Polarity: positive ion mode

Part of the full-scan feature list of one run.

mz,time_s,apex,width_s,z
659.196,329,4.5e1,4,-
111.981,329,2.1e1,8,-
141.960,330,5.5e1,26,-
744.209,331,4.8e1,4,-
154.990,331,1.6e1,6,-
790.126,332,1.1e1,5,-
746.184,332,3.5e1,3,-
111.521,332,1.2e1,2,-
759.218,333,3.3e1,5,-
671.187,333,2.2e1,4,-
514.137,333,2.0e1,4,-
171.989,333,1.1e1,4,-
112.019,333,1.6e1,4,-
145.936,334,1.2e1,5,-
143.042,334,7.1e0,5,-
801.212,334,3.7e1,3,-
802.204,334,1.9e1,4,-
557.155,335,2.3e1,5,-
317.245,335,1.4e1,3,-
772.206,335,7.1e0,5,-
158.003,335,3.0e1,21,-
111.980,335,1.8e1,7,-
130.007,335,1.6e1,17,-
137.988,336,7.1e0,4,-
111.519,337,8.7e0,5,-
493.122,337,2.3e1,3,-
114.972,337,1.3e1,7,-
149.952,338,7.1e0,4,-
115.964,338,1.3e1,4,-
468.231,339,2.4e1,4,-
997.292,339,1.2e1,4,-
599.305,339,3.0e1,3,-
719.202,340,5.5e1,5,-
102.014,340,1.4e1,7,-
102.090,342,1.4e1,9,-
110.017,343,1.8e1,8,-
258.888,343,1.0e1,10,-
743.138,344,1.1e1,4,-
139.990,344,1.0e1,4,-
111.525,344,9.1e0,4,-
515.262,344,7.4e0,4,-
143.961,345,7.1e0,4,-
772.211,346,2.1e1,4,-
171.990,347,8.1e0,5,-
159.959,347,1.2e1,3,-
110.014,348,1.6e1,4,-
115.967,349,1.6e1,11,-
558.158,350,3.8e1,5,-
719.208,350,8.8e0,5,-
141.958,351,4.7e1,3,-
1209.707,351,1.8e1,7,-
1048.042,351,1.1e1,2,-
169.979,351,1.3e1,6,-
114.965,352,9.1e0,5,-
1127.210,352,6.8e0,5,-
182.959,352,6.4e0,4,-
158.001,352,2.2e1,6,-
102.015,352,1.1e1,5,-
130.008,353,1.9e1,4,-
1543.856,353,1.7e1,5,-
159.966,353,1.2e1,5,-
493.132,354,1.1e1,5,-
984.179,354,7.1e0,6,-
102.093,354,1.1e1,6,-
775.194,355,1.7e1,4,-
110.015,356,1.4e1,6,-
130.970,356,5.3e1,7,-
241.881,357,8.7e0,4,-
358.136,358,2.7e1,3,-
114.970,358,1.3e1,3,-
111.519,359,1.0e1,7,-
169.978,360,2.3e1,4,-
139.991,360,1.1e1,5,-
211.131,360,4.6e1,3,-
186.956,362,3.9e1,8,-
102.013,362,1.7e1,7,-
673.231,363,7.1e0,3,-
182.978,363,1.3e1,3,-
186.960,364,3.7e1,6,-
303.878,364,6.6e0,4,-
775.210,365,2.5e1,3,-
353.086,365,1.7e1,7,-
130.009,365,1.6e1,7,-
171.996,366,1.8e1,5,-
660.198,366,1.7e1,3,-
527.150,367,1.6e1,5,-
671.182,367,1.6e1,7,-
159.970,367,1.2e1,4,-
115.966,367,1.5e1,3,-
116.970,367,6.1e0,5,-
690.215,368,3.9e1,5,-
143.045,369,6.6e0,4,-
130.006,372,1.9e1,13,-
111.984,372,2.4e1,20,-
110.020,373,2.4e1,11,-
102.011,373,1.3e1,9,-
158.000,374,2.3e1,5,-
171.989,374,1.3e1,6,-
823.332,374,9.1e0,3,-
100.013,375,8.1e0,5,-
241.878,375,1.0e1,4,-
114.973,377,1.1e1,6,-
186.958,378,4.1e1,15,-
158.002,378,2.9e1,4,-
689.197,378,2.7e1,4,-
102.008,378,9.1e0,4,-
161.131,379,1.8e1,5,-
115.966,379,1.6e1,9,-
599.166,379,7.1e0,4,-
689.209,380,3.8e1,3,-
145.931,380,1.5e1,7,-
613.143,381,1.0e1,4,-
430.123,381,5.0e1,2,-
143.039,381,1.1e1,4,-
141.959,382,5.0e1,11,-
669.178,382,2.0e1,6,-
182.974,382,1.5e1,4,-
184.975,382,1.3e1,2,-
442.258,382,1.0e1,3,-
102.013,383,1.4e1,3,-
158.005,384,3.4e1,5,-
759.197,385,8.1e0,4,-
801.218,386,5.2e1,7,-
177.056,386,2.7e1,4,-
102.097,386,8.8e0,4,-
801.207,386,5.1e1,5,-
803.213,386,2.2e1,5,-
873.170,387,5.3e1,6,-
102.016,387,1.5e1,4,-
112.517,387,7.1e0,8,-
112.017,388,2.6e1,19,-
182.979,389,1.6e1,7,-
114.970,389,1.4e1,12,-
236.940,391,1.0e1,3,-
158.003,391,3.2e1,12,-
110.017,391,2.2e1,7,-
143.039,391,9.5e0,6,-
115.968,392,1.7e1,2,-
156.958,392,7.1e0,6,-
102.017,394,2.3e1,4,-
111.515,394,1.0e1,7,-
169.980,394,1.4e1,4,-
171.988,395,1.4e1,4,-
112.962,396,1.7e1,11,-
117.937,396,1.2e1,4,-
801.287,396,1.1e1,4,-
126.958,396,8.1e0,4,-
112.520,396,8.1e0,3,-
549.307,397,2.0e1,7,-
315.230,397,1.5e1,7,-
115.965,397,1.6e1,10,-
241.883,397,1.2e1,2,-
271.208,398,1.1e1,5,-
130.009,399,1.5e1,4,-
258.896,399,7.1e0,5,-
171.990,400,1.2e1,6,-
159.966,400,1.2e1,7,-
110.017,401,2.3e1,10,-
567.315,401,1.2e1,5,-
112.015,401,3.4e1,41,-
111.981,402,2.5e1,14,-
102.010,402,1.1e1,4,-
100.011,402,8.1e0,6,-
100.507,404,1.4e1,12,-
171.992,404,1.3e1,7,-
102.093,404,1.3e1,5,-
130.006,405,1.9e1,12,-
186.958,406,4.7e1,20,-
111.986,406,1.7e1,4,-
139.990,406,1.6e1,3,-
117.931,406,1.1e1,5,-
236.944,407,1.0e1,5,-
112.514,407,7.1e0,5,-
102.096,408,8.1e0,3,-
186.960,409,4.4e1,5,-
182.985,409,1.6e1,3,-
139.021,409,7.1e0,4,-
110.020,409,2.0e1,3,-
113.013,410,8.1e0,4,-
156.961,412,1.2e1,3,-
111.520,412,1.0e1,2,-
158.004,412,3.0e1,24,-
139.990,412,1.3e1,4,-
117.958,412,9.1e0,4,-
303.874,415,8.1e0,2,-
110.017,416,2.3e1,10,-
186.958,416,3.8e1,3,-
111.982,416,2.2e1,15,-
130.007,417,1.8e1,6,-
100.506,417,1.6e1,13,-
111.517,417,1.2e1,5,-
156.965,417,9.1e0,5,-
599.291,418,2.7e1,4,-
184.985,419,8.1e0,5,-
102.011,420,1.2e1,6,-
145.938,420,1.2e1,4,-
102.094,420,1.0e1,3,-
117.940,420,1.4e1,4,-
258.885,421,1.0e1,7,-
102.088,422,1.0e1,7,-
599.302,423,3.3e1,4,-
169.974,423,1.7e1,4,-
112.953,423,1.4e1,9,-
557.160,423,1.3e1,6,-
601.316,423,1.0e1,7,-
117.934,423,7.2e0,4,-
115.965,424,2.0e1,19,-
332.085,424,4.9e1,4,-
102.018,424,1.5e1,3,-
497.143,425,2.0e1,7,-
143.039,425,8.1e0,11,-
110.020,425,2.3e1,10,-
140.994,426,7.1e0,3,-
186.954,426,4.2e1,4,-
171.987,426,1.2e1,4,-
195.136,427,3.8e1,3,-
276.203,427,3.7e1,4,-
257.184,427,1.7e1,5,-
182.980,427,1.2e1,3,-
111.521,427,9.1e0,3,-
307.088,428,2.5e1,4,-
196.143,428,8.1e0,6,-
374.288,428,2.1e1,5,-
385.154,428,2.1e1,3,-
145.930,429,1.5e1,9,-
154.999,429,1.4e1,4,-
383.157,429,3.1e1,3,-
528.147,430,4.6e1,4,-
111.984,430,2.4e1,4,-
301.076,430,1.3e1,3,-
387.155,430,8.8e0,4,-
165.987,430,8.1e0,4,-
102.016,431,1.1e1,6,-
177.125,432,1.4e1,5,-
241.884,432,1.1e1,5,-
167.142,432,1.1e1,5,-
133.106,432,1.0e1,5,-
276.206,432,5.3e1,5,-
383.152,432,2.9e1,5,-
267.064,432,1.8e1,6,-
711.365,433,3.9e1,4,-
449.266,433,9.1e0,5,-
710.356,433,4.6e1,9,-
257.188,433,1.7e1,4,-
143.041,434,1.0e1,4,-
102.092,434,1.0e1,5,-
154.992,435,2.0e1,4,-
111.522,435,9.1e0,5,-
557.147,436,9.6e0,4,-
128.955,436,5.3e1,6,-
112.012,436,3.4e1,7,-
497.148,436,1.8e1,6,-
111.982,437,2.3e1,12,-
145.924,437,1.8e1,3,-
139.983,437,1.6e1,6,-
141.957,438,4.7e1,5,-
115.966,438,1.8e1,25,-
110.019,439,2.4e1,7,-
169.975,439,1.4e1,6,-
130.007,441,1.7e1,10,-
157.999,442,2.6e1,8,-
102.016,442,1.2e1,4,-
258.895,442,8.1e0,5,-
169.979,442,2.0e1,5,-
241.887,442,1.9e1,6,-
112.961,443,2.1e1,11,-
159.968,443,1.5e1,5,-
100.510,444,1.4e1,7,-
114.969,444,1.0e1,11,-
169.983,445,1.8e1,5,-
145.926,445,1.3e1,8,-
102.090,445,7.1e0,6,-
139.981,446,1.7e1,4,-
100.012,446,7.1e0,5,-
156.966,447,1.1e1,4,-
184.982,450,1.2e1,5,-
135.117,451,8.0e0,4,-
111.985,451,2.1e1,10,-
100.507,451,1.9e1,40,-
353.229,452,2.8e1,4,-
149.127,452,2.1e1,4,-
277.219,452,5.4e1,5,-
159.119,452,1.5e1,4,-
269.182,452,7.1e0,4,-
114.977,453,6.1e0,4,-
154.994,453,1.6e1,7,-
143.038,454,9.1e0,9,-
116.977,454,6.1e0,7,-
169.979,455,1.7e1,8,-
467.270,455,1.6e1,8,-
117.933,456,7.2e0,9,-
117.963,456,7.1e0,2,-
128.952,456,5.1e1,11,-
139.024,456,8.1e0,5,-
145.931,457,1.4e1,6,-
279.093,457,4.8e1,3,-
147.117,457,2.4e1,4,-
139.985,457,1.6e1,7,-
241.878,457,1.1e1,4,-
114.970,457,1.1e1,5,-
123.116,457,1.0e1,4,-
137.132,457,7.1e0,4,-
162.134,458,2.5e1,4,-
115.964,458,2.1e1,5,-
167.144,458,1.1e1,6,-
211.135,458,1.1e1,4,-
482.230,458,3.2e1,3,-
119.085,458,1.5e1,4,-
569.356,458,1.4e1,5,-
213.150,459,1.8e1,5,-
307.087,460,3.8e1,8,-
171.990,460,1.1e1,4,-
111.983,460,2.7e1,9,-
117.965,460,7.2e0,5,-
366.149,461,4.8e1,9,-
714.397,461,4.7e1,3,-
149.133,461,3.4e1,9,-
196.140,461,1.8e1,3,-
278.219,461,2.1e1,4,-
376.307,462,2.2e1,9,-
143.962,462,1.4e1,5,-
169.977,462,1.3e1,5,-
180.146,462,3.1e1,9,-
133.101,462,1.8e1,12,-
121.103,462,1.3e1,8,-
449.273,462,1.0e1,4,-
269.083,463,5.2e1,8,-
102.014,464,1.3e1,5,-
141.959,465,4.8e1,2,-
115.965,465,2.0e1,44,-
102.011,465,1.1e1,7,-
105.069,465,1.0e1,8,-
201.015,465,7.1e0,5,-
117.931,466,7.1e0,3,-
112.515,466,8.1e0,5,-
485.245,467,2.1e1,4,-
143.037,467,7.1e0,5,-
536.150,467,6.3e0,5,-
135.115,467,2.3e1,7,-
239.063,467,1.8e1,4,-
119.086,467,1.7e1,7,-
111.514,467,9.1e0,4,-
449.273,468,1.0e1,3,-
130.010,469,1.0e1,2,-
110.020,470,2.4e1,8,-
184.981,470,1.2e1,3,-
680.266,470,8.1e0,5,-
638.242,471,3.7e1,4,-
140.961,471,7.6e0,3,-
550.301,471,3.6e1,9,-
638.234,472,3.6e1,5,-
172.000,472,1.3e1,5,-
186.959,472,4.2e1,10,-
154.996,472,1.9e1,4,-
114.968,472,1.1e1,7,-
128.953,473,5.3e1,14,-
112.962,473,1.8e1,4,-
139.990,473,1.7e1,8,-
547.271,473,8.1e0,4,-
293.216,473,6.1e0,3,-
182.970,474,1.8e1,4,-
607.302,475,2.1e1,7,-
113.015,475,9.1e0,3,-
143.046,475,9.1e0,4,-
139.986,476,1.8e1,3,-
130.009,476,1.7e1,6,-
126.955,476,1.0e1,6,-
111.516,476,9.1e0,5,-
143.961,476,9.9e0,5,-
112.016,477,4.3e1,52,-
159.966,477,1.7e1,5,-
114.966,477,9.1e0,6,-
547.283,478,1.0e1,4,-
186.957,478,4.5e1,6,-
638.227,479,4.2e1,4,1
184.996,479,8.4e0,4,-
139.980,479,2.2e1,4,-
505.274,480,1.3e1,7,-
124.958,480,7.1e0,7,-
169.974,481,1.9e1,13,-
283.239,481,1.7e1,4,-
130.004,481,1.6e1,3,-
641.246,482,1.1e1,5,-
113.013,482,9.1e0,9,-
550.308,483,4.7e1,9,-
513.281,483,9.1e0,4,-
257.226,483,2.6e1,2,-
143.958,483,1.1e1,4,-
112.518,483,8.1e0,9,-
301.250,484,4.0e1,6,-
236.940,484,8.1e0,6,-
638.235,484,4.1e1,11,1
110.018,485,3.4e1,42,-
139.990,485,1.9e1,8,-
128.953,486,4.8e1,9,-
485.291,486,1.0e1,4,-
111.982,487,2.3e1,13,-
114.973,487,1.1e1,10,-
186.959,487,4.2e1,7,-
156.966,488,1.2e1,7,-
